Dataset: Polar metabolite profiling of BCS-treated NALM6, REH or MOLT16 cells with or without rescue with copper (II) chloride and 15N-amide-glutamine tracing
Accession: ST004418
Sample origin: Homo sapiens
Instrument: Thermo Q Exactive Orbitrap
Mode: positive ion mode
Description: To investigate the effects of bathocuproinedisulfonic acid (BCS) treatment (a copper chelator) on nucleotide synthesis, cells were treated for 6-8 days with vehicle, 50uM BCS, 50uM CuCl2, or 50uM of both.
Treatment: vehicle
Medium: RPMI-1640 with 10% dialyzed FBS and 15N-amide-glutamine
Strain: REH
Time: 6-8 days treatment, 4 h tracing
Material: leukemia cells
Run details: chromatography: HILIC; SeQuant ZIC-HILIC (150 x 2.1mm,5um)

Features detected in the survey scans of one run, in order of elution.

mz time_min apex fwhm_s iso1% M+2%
257.076 9.50 1.6e5 7 - -
100.076 9.50 1.4e5 10 - -
155.043 9.52 6.9e5 6 - -
221.003 9.52 4.9e5 10 - -
441.162 9.52 4.3e5 4 - -
196.082 9.52 3.2e5 6 - -
141.066 9.52 2.7e5 12 - -
421.334 9.52 2.5e5 10 - -
139.050 9.52 2.4e5 10 - -
227.102 9.52 1.9e5 12 - -
384.089 9.52 1.7e5 13 - -
170.042 9.55 4.1e5 7 - -
281.061 9.55 3.8e5 25 - -
371.040 9.55 3.7e5 17 - -
238.092 9.55 2.3e5 17 - -
234.097 9.55 1.3e5 15 - -
88.076 9.57 8.6e5 301 - -
96.044 9.57 8.1e5 7 - -
338.118 9.57 6.3e5 10 - -
265.111 9.57 5.5e5 23 - -
368.089 9.57 5.3e5 10 - -
364.103 9.57 3.9e5 23 - -
192.025 9.57 2.8e5 12 - -
79.043 9.57 1.6e5 16 - -
171.138 9.60 7.6e5 576 - -
538.135 9.60 7.1e5 16 30 -
295.112 9.60 4.3e5 10 - -
86.096 9.60 3.9e5 10 - -
333.175 9.60 2.0e5 9 - -
97.028 9.60 2.0e5 32 - -
173.201 9.62 3.2e5 54 - -
163.073 9.62 2.7e5 7 - -
263.001 9.62 2.3e5 10 - -
103.052 9.62 2.2e5 12 - -
89.055 9.62 2.2e5 7 - -
110.057 9.65 8.4e5 12 - -
76.039 9.65 8.3e5 15 - -
103.058 9.65 6.7e5 13 - -
198.051 9.65 5.5e5 9 - -
127.039 9.65 3.4e5 23 - -
